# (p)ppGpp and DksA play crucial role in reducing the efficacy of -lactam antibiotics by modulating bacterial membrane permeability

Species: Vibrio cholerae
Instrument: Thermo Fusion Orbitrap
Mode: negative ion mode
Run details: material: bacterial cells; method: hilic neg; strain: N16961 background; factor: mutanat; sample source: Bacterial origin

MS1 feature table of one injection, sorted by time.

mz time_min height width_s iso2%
173.0568 2.86 3.2e4 7 -
203.1037 2.86 2.6e4 18 -
301.1408 2.86 2.5e4 7 -
173.0932 2.86 2.5e4 7 -
276.1026 2.86 2.4e4 9 -
406.1985 2.86 2.4e4 7 -
429.2356 2.86 2.3e4 9 -
443.2513 2.86 2.1e4 9 -
292.0498 2.86 1.9e4 9 -
201.0405 2.86 1.6e4 12 -
72.9929 2.86 1.4e4 16 -
217.1082 2.86 1.4e4 9 -
127.0763 2.86 1.3e4 14 -
297.2436 2.86 1.2e4 66 -
440.2421 2.86 7.9e3 18 -
267.0481 2.89 6.2e4 25 -
113.0242 2.89 5.6e4 23 -
177.0041 2.89 5.1e4 9 -
103.0035 2.89 4.1e4 25 -
185.0568 2.89 4.0e4 7 -
182.0571 2.89 4.0e4 7 -
115.0399 2.89 3.9e4 66 -
163.0611 2.89 3.1e4 18 -
246.0985 2.89 2.9e4 9 -
165.0405 2.89 2.2e4 14 -
252.9704 2.89 1.3e4 12 -
114.0195 2.89 1.1e4 50 -
330.0438 2.89 9.6e3 7 -
112.0402 2.89 9.3e3 14 -
449.2043 2.89 8.1e3 7 -
478.2941 2.89 6.5e3 23 -
144.1110 2.92 6.2e4 222 -
389.2911 2.92 5.7e4 96 -
287.0554 2.92 4.0e4 9 -
331.1625 2.92 3.5e4 12 -
225.0981 2.92 3.4e4 12 -
237.0916 2.92 3.1e4 9 -
297.1532 2.92 3.0e4 21 -
191.0561 2.92 2.5e4 11 -
284.1617 2.92 2.4e4 11 -
390.1706 2.92 2.1e4 11 -
417.3223 2.92 2.1e4 27 -
207.0511 2.92 2.1e4 16 -
281.0550 2.92 1.9e4 9 -
175.0611 2.92 1.6e4 28 -
172.0614 2.92 1.6e4 16 -
109.0406 2.92 1.5e4 32 -
164.0577 2.92 1.5e4 20 -
282.2522 2.92 1.4e4 126 -
376.1549 2.92 1.3e4 12 -
255.0889 2.92 1.3e4 27 -
144.0453 2.92 8.7e3 35 -
141.0920 2.92 7.5e3 186 -
688.4930 2.92 7.4e3 14 -
277.9922 2.92 7.0e3 11 -
372.2142 2.95 5.9e4 16 -
344.1828 2.95 5.6e4 11 -
311.1688 2.95 5.3e4 136 -
157.1233 2.95 5.0e4 183 -
195.0510 2.95 4.4e4 23 -
92.9278 2.95 4.0e4 11 -
199.1704 2.95 3.9e4 181 -
247.1705 2.95 3.8e4 160 -
332.6970 2.95 3.8e4 7 -
182.8345 2.95 3.4e4 9 -
378.1672 2.95 3.1e4 12 -
129.0920 2.95 3.1e4 192 -
334.6942 2.95 3.0e4 9 -
256.7673 2.95 2.9e4 9 -
411.1079 2.95 2.9e4 16 34
205.1598 2.95 2.9e4 39 -
162.0421 2.95 2.9e4 12 -
257.0893 2.95 2.8e4 27 -
135.9208 2.95 2.7e4 14 -
94.9249 2.95 2.6e4 9 -
415.2201 2.95 2.5e4 14 -
98.9667 2.95 2.5e4 14 -
260.7616 2.95 2.4e4 9 -
330.6999 2.95 2.2e4 7 -
375.1312 2.95 2.1e4 23 -
191.1077 2.95 1.8e4 117 -
219.0987 2.95 1.7e4 11 -
420.2507 2.95 1.7e4 11 -
459.2027 2.95 1.5e4 14 -
339.2001 2.95 1.5e4 25 -
584.1930 2.95 1.4e4 7 -
227.0329 2.95 1.4e4 9 -
223.0824 2.95 1.4e4 21 -
467.2441 2.95 1.3e4 124 -
112.8970 2.95 1.2e4 11 -
260.1256 2.95 1.2e4 12 -
304.0341 2.95 1.1e4 7 -
119.9468 2.95 1.1e4 7 -
189.0880 2.95 1.0e4 9 -
201.0536 2.95 9.6e3 7 -
213.1861 2.95 8.1e3 188 -
212.0751 2.95 8.0e3 16 -
213.1245 2.95 7.6e3 11 -
160.9113 2.95 7.1e3 16 -
71.0137 2.98 4.9e4 23 -
163.0400 2.98 4.4e4 9 -
325.1845 2.98 4.4e4 32 -
187.0612 2.98 4.2e4 9 -
167.0210 2.98 3.4e4 9 -
141.9237 2.98 2.9e4 133 -
171.1390 2.98 2.7e4 220 -
241.2175 2.98 2.5e4 152 -
242.9856 2.98 1.9e4 32 -
322.0814 2.98 1.9e4 34 -
672.3578 2.98 1.8e4 11 -
117.0304 2.98 1.8e4 7 -
117.9285 2.98 1.7e4 41 -
110.8999 2.98 1.6e4 11 -
286.1045 2.98 1.1e4 18 -
99.9256 2.98 1.1e4 142 -
416.2153 2.98 1.1e4 16 -
91.0551 2.98 1.0e4 7 -
234.1582 2.98 9.8e3 41 -
190.0370 2.98 8.4e3 18 -
320.0849 2.98 7.0e3 23 -
406.9495 2.98 6.0e3 11 -
414.9388 3.01 6.4e4 53 -
452.9127 3.01 4.3e4 9 -
450.9155 3.01 3.5e4 9 -
490.8688 3.01 3.2e4 9 -
455.0214 3.01 3.1e4 20 -
488.8714 3.01 2.6e4 7 -
454.9098 3.01 1.7e4 11 -
87.0450 3.01 1.7e4 87 -
269.2488 3.01 1.5e4 154 -
290.1360 3.01 1.1e4 11 -
564.8013 3.01 1.1e4 12 -
155.0461 3.01 1.0e4 16 -
434.9418 3.01 9.3e3 7 -
220.0828 3.01 8.9e3 9 -
483.0409 3.01 7.8e3 9 -
468.2474 3.01 7.0e3 16 -
402.1996 3.01 6.0e3 11 -
445.1213 3.04 3.3e4 12 -
720.9937 3.04 3.1e4 46 -
192.0511 3.04 1.9e4 18 -
722.9911 3.04 1.3e4 7 -
457.0180 3.04 1.2e4 18 -
177.0920 3.04 1.0e4 170 -
663.3028 3.04 8.3e3 9 -
710.0388 3.04 8.1e3 43 -
647.0611 3.07 5.1e4 46 -
194.9969 3.07 2.2e4 9 -
951.1006 3.07 1.6e4 43 -
598.1501 3.07 1.5e4 16 -
361.1730 3.07 1.2e4 12 -
111.0392 3.07 1.0e4 16 -
385.0093 3.07 7.6e3 43 -
244.9824 3.07 7.5e3 51 -
102.0640 3.07 5.0e3 21 -
877.1682 3.10 5.7e4 43 35
267.0194 3.10 2.9e4 11 -
152.9862 3.10 2.4e4 9 -
839.2123 3.10 2.1e4 12 -
221.0667 3.10 1.2e4 14 -
192.9489 3.10 8.5e3 14 -
267.3307 3.10 7.3e3 16 -
423.0562 3.13 4.6e4 14 -
190.9518 3.13 2.3e4 16 -
593.1132 3.13 1.9e4 44 -
273.0015 3.13 1.2e4 11 -
459.0330 3.13 1.2e4 14 -
653.1812 3.13 6.9e3 9 -
108.0211 3.13 6.5e3 11 -
349.0767 3.16 4.2e4 46 -
496.9888 3.16 1.3e4 14 -
228.9078 3.16 1.0e4 9 -
174.9779 3.16 8.4e3 14 -
407.0824 3.16 6.6e3 14 -
461.0122 3.16 6.5e3 16 -
866.8613 3.16 5.8e3 27 -
238.9368 3.16 5.8e3 11 -
171.0774 3.16 5.4e3 28 -
366.9988 3.16 5.4e3 11 -
935.1261 3.16 4.9e3 39 -
158.9889 3.19 4.7e4 50 -
611.0840 3.19 3.8e4 44 -
631.0691 3.19 2.2e4 43 -
398.9648 3.19 1.8e4 51 -
267.0329 3.19 1.6e4 23 -
646.0674 3.19 1.5e4 44 -
687.0137 3.19 1.3e4 43 -
953.1007 3.19 1.2e4 41 -
279.8580 3.19 7.4e3 12 -
277.8610 3.19 7.2e3 16 -
650.0436 3.19 6.9e3 34 -
636.1062 3.19 6.7e3 41 -
436.9386 3.19 5.4e3 23 -
267.1283 3.21 2.2e4 18 -
397.0801 3.21 8.1e3 51 -
703.0225 3.21 6.9e3 39 -
500.8977 3.21 6.6e3 35 -
558.1398 3.21 6.2e3 37 -
740.9782 3.21 6.1e3 30 -
434.9964 3.24 1.4e4 39 -
418.9334 3.24 1.2e4 43 -
380.9773 3.24 1.1e4 51 -
408.9937 3.24 8.4e3 37 -
158.8466 3.24 7.1e3 48 -
441.9578 3.24 5.9e3 48 -
158.1266 3.24 5.7e3 101 -
855.0312 3.24 5.1e3 16 -
121.0293 3.27 6.5e4 34 -
756.9522 3.27 1.5e4 41 -
287.1251 3.27 1.3e4 34 -
667.0459 3.27 1.2e4 46 -
705.0015 3.27 1.1e4 39 -
256.7675 3.27 8.3e3 23 -
350.0801 3.27 8.2e3 37 -
526.8455 3.27 7.7e3 18 -
116.0797 3.27 6.5e3 30 -
416.9360 3.30 5.0e4 53 -
685.0167 3.30 4.3e4 48 -
718.9965 3.30 2.7e4 46 -
424.9676 3.30 2.4e4 43 -
400.9621 3.30 1.5e4 35 -
426.9650 3.30 1.4e4 46 -
649.0581 3.30 1.0e4 37 -
498.9002 3.30 9.5e3 25 -
345.0014 3.30 9.1e3 46 -
522.9446 3.30 8.4e3 37 -
721.9971 3.30 8.0e3 41 -
870.8569 3.30 7.8e3 18 -
868.8592 3.30 7.6e3 37 -
300.1821 3.30 7.5e3 7 -
566.7987 3.30 6.5e3 18 -
399.0772 3.30 6.4e3 23 -
201.8020 3.30 5.3e3 23 -
155.0713 3.30 5.0e3 21 -
160.0614 3.33 5.7e4 9 -
254.0802 3.33 3.5e4 7 -
200.0564 3.33 2.9e4 12 -
463.0278 3.33 1.6e4 46 -
353.0333 3.33 1.5e4 43 -
256.0777 3.33 1.5e4 9 -
796.9055 3.33 7.3e3 37 -
342.0033 3.33 6.3e3 34 -
794.9077 3.33 5.8e3 35 -
438.9831 3.36 1.9e4 50 -
758.9496 3.36 1.8e4 41 49
327.0293 3.36 1.7e4 50 -
103.0399 3.36 1.6e4 9 -
102.9566 3.36 7.1e3 23 -
721.9784 3.36 6.1e3 37 -
632.0724 3.36 5.6e3 39 -
160.8436 3.36 5.2e3 44 -
512.9156 3.36 5.2e3 18 -
325.0322 3.39 5.6e4 48 -
683.0198 3.39 5.5e4 48 -
647.0431 3.39 5.4e4 43 -
378.9800 3.39 4.8e4 53 -
267.1246 3.39 1.9e4 27 -
222.0633 3.39 1.7e4 37 -
669.0429 3.39 1.0e4 39 -
706.9991 3.39 8.5e3 32 -
724.9706 3.39 7.4e3 35 -
719.9995 3.39 7.2e3 37 -
705.0192 3.39 6.3e3 37 -
548.8271 3.39 5.3e3 25 -
332.6970 3.39 5.3e3 18 -
382.8864 3.39 5.2e3 21 -
101.0606 3.42 5.5e4 7 -
269.0809 3.42 2.9e4 48 -
104.0351 3.42 8.9e3 30 -
147.0410 3.42 8.0e3 28 -
742.9756 3.42 7.6e3 28 -
861.1941 3.42 7.1e3 39 -
197.0092 3.42 6.5e3 25 -
532.9740 3.42 5.2e3 30 -
836.0471 3.42 5.1e3 19 -
348.9253 3.42 5.1e3 21 -
610.0909 3.45 2.0e4 44 -
421.0768 3.45 1.8e4 7 -
357.2145 3.45 9.9e3 11 -
440.9806 3.45 9.3e3 44 -
433.0382 3.45 7.7e3 34 -
952.1032 3.45 7.3e3 39 -
335.0611 3.48 3.5e4 43 -
304.0476 3.48 3.1e4 46 -
449.0121 3.48 2.7e4 39 -
649.0405 3.48 2.5e4 43 -
722.9729 3.48 2.0e4 41 -
684.0234 3.48 1.4e4 44 -
348.9978 3.48 9.0e3 48 -
917.1217 3.48 8.9e3 35 -
731.0043 3.48 7.7e3 35 -
570.1472 3.48 5.5e3 19 -
267.1140 3.51 2.0e4 44 -
671.0876 3.51 1.4e4 41 -
267.0296 3.51 1.4e4 12 -
633.0664 3.51 8.7e3 37 -
151.0453 3.54 5.0e4 9 -
575.1076 3.54 2.0e4 41 -
306.0447 3.54 9.6e3 46 -
798.1108 3.54 6.5e3 16 -
423.0094 3.54 5.9e3 43 -
108.0205 3.54 5.9e3 48 -
879.1444 3.57 1.3e4 19 -
262.0393 3.57 1.0e4 12 -
796.1134 3.57 8.3e3 18 -
188.0928 3.57 7.4e3 7 -
724.1597 3.57 7.0e3 16 -
413.0952 3.57 6.2e3 18 -
326.0357 3.57 6.0e3 43 -
641.0973 3.57 6.0e3 12 -
187.0975 3.60 4.2e4 16 -
574.1315 3.60 3.0e4 44 -
841.1909 3.60 2.6e4 27 -
915.1225 3.60 1.5e4 27 -
478.1762 3.60 1.3e4 30 -
265.9201 3.60 1.2e4 16 -
836.0672 3.60 9.4e3 19 -
266.8172 3.60 4.9e3 23 -
803.2357 3.63 3.9e4 25 -
456.0790 3.63 3.4e4 19 -
267.0211 3.63 2.9e4 9 -
557.1364 3.63 2.7e4 43 -
367.0487 3.63 2.0e4 44 -
267.1298 3.63 1.8e4 14 -
267.1178 3.63 1.4e4 16 -
268.2352 3.63 1.2e4 18 -
686.2043 3.63 6.8e3 14 -
595.1103 3.63 6.4e3 37 -
798.0920 3.63 5.7e3 11 -
762.1153 3.63 5.2e3 12 -
418.1232 3.66 3.1e4 19 -
268.2394 3.66 2.5e4 9 -
265.9157 3.66 2.4e4 11 -
720.9754 3.66 2.3e4 41 -
267.0335 3.66 2.1e4 14 -
657.0720 3.66 1.6e4 39 -
344.0068 3.66 1.4e4 48 -
834.0694 3.66 1.2e4 19 -
760.1365 3.66 1.1e4 18 -
513.1495 3.66 1.0e4 23 -
534.1707 3.66 9.1e3 21 -
368.0251 3.69 1.8e4 50 -
346.9998 3.69 9.7e3 53 -
307.0516 3.69 8.1e3 23 -
187.1088 3.69 7.8e3 7 -
540.0404 3.69 7.8e3 18 -
265.0584 3.69 7.7e3 32 -
293.0032 3.69 4.9e3 32 -
131.0348 3.72 2.4e4 19 -
492.0557 3.72 1.7e4 23 -
530.0118 3.72 1.5e4 23 -
191.0210 3.72 7.1e3 43 -
107.0361 3.72 5.9e3 28 -
126.0195 3.72 5.0e3 43 -
565.9883 3.75 3.2e4 19 -
567.9854 3.75 2.5e4 14 -
601.9651 3.75 1.8e4 11 -
528.0324 3.75 1.7e4 23 -
530.0293 3.75 1.3e4 21 -
641.9180 3.75 1.1e4 14 -
639.9208 3.75 9.9e3 9 -
715.8505 3.75 9.6e3 9 -
391.0211 3.75 9.2e3 78 -
494.0531 3.75 7.6e3 16 -
605.9596 3.75 7.6e3 11 -
532.0090 3.75 6.8e3 16 -
603.9444 3.75 6.3e3 9 -
404.0018 3.75 6.2e3 46 -
361.0090 3.75 6.2e3 48 -
232.0453 3.75 6.1e3 25 -
569.9827 3.75 5.8e3 14 -
605.9423 3.75 5.4e3 12 -
417.9396 3.75 5.4e3 46 -
243.0063 3.75 4.9e3 16 -
296.1002 3.78 2.7e4 43 -
151.0390 3.78 2.4e4 34 -
603.9623 3.78 2.3e4 12 -
564.8014 3.78 1.2e4 11 -
472.8974 3.78 8.4e3 41 -
562.8039 3.78 8.4e3 18 -
713.8538 3.78 6.2e3 7 -
477.1728 3.81 5.3e4 32 -
112.8959 3.81 3.5e4 46 -
260.7615 3.81 3.5e4 25 -
178.0370 3.81 1.2e4 30 -
171.0298 3.81 1.2e4 7 -
182.0319 3.81 1.1e4 23 -
222.9681 3.81 9.1e3 43 -
166.8605 3.81 8.6e3 23 -
164.8393 3.81 6.5e3 9 -
201.1245 3.81 5.4e3 7 -
141.0556 3.81 4.9e3 28 -
184.8314 3.83 3.3e4 27 -
317.9102 3.83 2.7e4 18 -
337.8785 3.83 2.7e4 16 -
261.9486 3.83 2.2e4 16 -
336.6916 3.83 2.0e4 21 -
240.7933 3.83 1.4e4 21 -
259.8163 3.83 1.0e4 27 -
558.8664 3.83 8.7e3 11 -
